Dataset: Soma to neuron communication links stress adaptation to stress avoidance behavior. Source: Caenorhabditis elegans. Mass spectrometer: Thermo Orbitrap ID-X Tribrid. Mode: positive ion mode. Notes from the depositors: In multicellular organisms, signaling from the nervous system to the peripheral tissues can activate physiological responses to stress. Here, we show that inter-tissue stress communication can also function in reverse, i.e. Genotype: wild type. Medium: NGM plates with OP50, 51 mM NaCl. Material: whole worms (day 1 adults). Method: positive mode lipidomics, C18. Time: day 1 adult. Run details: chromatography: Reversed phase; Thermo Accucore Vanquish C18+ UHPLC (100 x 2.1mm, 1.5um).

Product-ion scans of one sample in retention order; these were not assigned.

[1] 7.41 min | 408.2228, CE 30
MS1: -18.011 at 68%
INTENSE (> 33 %): 52.816 65.263 72.242 77.555 88.112 167.780 232.852

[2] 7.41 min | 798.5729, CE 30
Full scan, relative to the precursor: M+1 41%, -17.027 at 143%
INTENSE (> 33 %): 184.073

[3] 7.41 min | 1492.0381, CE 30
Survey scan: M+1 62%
INTENSE (> 33 %): 184.073
FAINT (≤ 8 %): 740.526 752.519

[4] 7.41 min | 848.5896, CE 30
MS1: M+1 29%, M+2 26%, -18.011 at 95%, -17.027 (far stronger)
INTENSE (> 33 %): 184.073
FAINT (≤ 8 %): 115.940 146.982 161.168 184.093 217.154 352.193 476.679 629.786 809.849

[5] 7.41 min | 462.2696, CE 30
INTENSE (> 33 %): 51.186 77.115 79.323 82.705 88.113 243.299

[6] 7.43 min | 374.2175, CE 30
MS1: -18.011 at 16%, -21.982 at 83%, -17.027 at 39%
INTENSE (> 33 %): 71.248 81.267 128.171 167.363 174.346 205.636

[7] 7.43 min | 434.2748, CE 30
INTENSE (> 33 %): 55.024 55.214 167.317 217.697

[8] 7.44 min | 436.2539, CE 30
INTENSE (> 33 %): 126.038 149.023 358.339 367.891

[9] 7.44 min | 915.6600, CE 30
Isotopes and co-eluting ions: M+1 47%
INTENSE (> 33 %): 119.086 184.074
MODERATE (8–33 %): 431.436

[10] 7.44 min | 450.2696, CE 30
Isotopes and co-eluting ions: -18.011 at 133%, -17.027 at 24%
INTENSE (> 33 %): 113.483 129.771 145.473 157.078 181.092 357.083 387.600

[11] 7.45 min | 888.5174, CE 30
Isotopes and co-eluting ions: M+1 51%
INTENSE (> 33 %): 119.085 184.073
MODERATE (8–33 %): 133.065 185.076 279.125 342.382 869.749

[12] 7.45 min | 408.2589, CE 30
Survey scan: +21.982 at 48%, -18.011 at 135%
INTENSE (> 33 %): 51.941 62.959 88.873 243.918 254.740 289.856 294.816 308.173

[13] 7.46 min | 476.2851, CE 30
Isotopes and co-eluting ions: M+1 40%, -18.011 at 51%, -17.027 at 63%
INTENSE (> 33 %): 68.646 69.111 83.878 105.311 124.212

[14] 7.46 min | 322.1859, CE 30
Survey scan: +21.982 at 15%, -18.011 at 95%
INTENSE (> 33 %): 60.623 62.089 72.382 91.780 295.719

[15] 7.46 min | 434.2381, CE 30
INTENSE (> 33 %): 70.984 78.995 88.112 195.861

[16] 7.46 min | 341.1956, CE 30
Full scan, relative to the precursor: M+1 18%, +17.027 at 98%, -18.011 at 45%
INTENSE (> 33 %): 54.979 69.515 118.816 127.291 267.976

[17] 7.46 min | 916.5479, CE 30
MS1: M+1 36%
INTENSE (> 33 %): 119.085
MODERATE (8–33 %): 133.065 279.121 363.171 537.324 596.221 645.049 675.736

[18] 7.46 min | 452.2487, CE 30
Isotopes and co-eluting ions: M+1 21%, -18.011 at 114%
INTENSE (> 33 %): 89.060 105.079 133.086 239.150

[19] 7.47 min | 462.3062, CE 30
INTENSE (> 33 %): 80.086 94.856 210.217 252.030

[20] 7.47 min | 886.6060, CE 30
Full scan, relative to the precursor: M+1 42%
INTENSE (> 33 %): 184.073

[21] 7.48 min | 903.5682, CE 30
INTENSE (> 33 %): 184.073 226.273 282.112 318.974 528.875 630.337

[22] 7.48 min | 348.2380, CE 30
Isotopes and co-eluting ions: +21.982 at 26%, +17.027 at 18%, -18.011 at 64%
INTENSE (> 33 %): 277.021

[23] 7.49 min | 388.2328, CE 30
INTENSE (> 33 %): 61.554 88.112 96.293 115.239 178.041 385.193

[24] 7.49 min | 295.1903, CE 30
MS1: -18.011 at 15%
INTENSE (> 33 %): 102.890 159.220 262.967

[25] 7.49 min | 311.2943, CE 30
INTENSE (> 33 %): 105.950 109.101 238.954 274.213

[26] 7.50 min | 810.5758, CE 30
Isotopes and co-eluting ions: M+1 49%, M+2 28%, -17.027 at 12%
INTENSE (> 33 %): 184.073

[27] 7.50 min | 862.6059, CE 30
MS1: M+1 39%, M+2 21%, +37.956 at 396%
INTENSE (> 33 %): 184.073

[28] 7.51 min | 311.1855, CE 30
INTENSE (> 33 %): 64.840 67.393 75.034 75.555 104.107 173.489 202.663 245.719

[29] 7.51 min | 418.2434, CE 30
INTENSE (> 33 %): 54.333 61.231 76.025 88.112 107.291 115.412 295.359

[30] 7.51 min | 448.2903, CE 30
INTENSE (> 33 %): 88.112 308.881 324.097
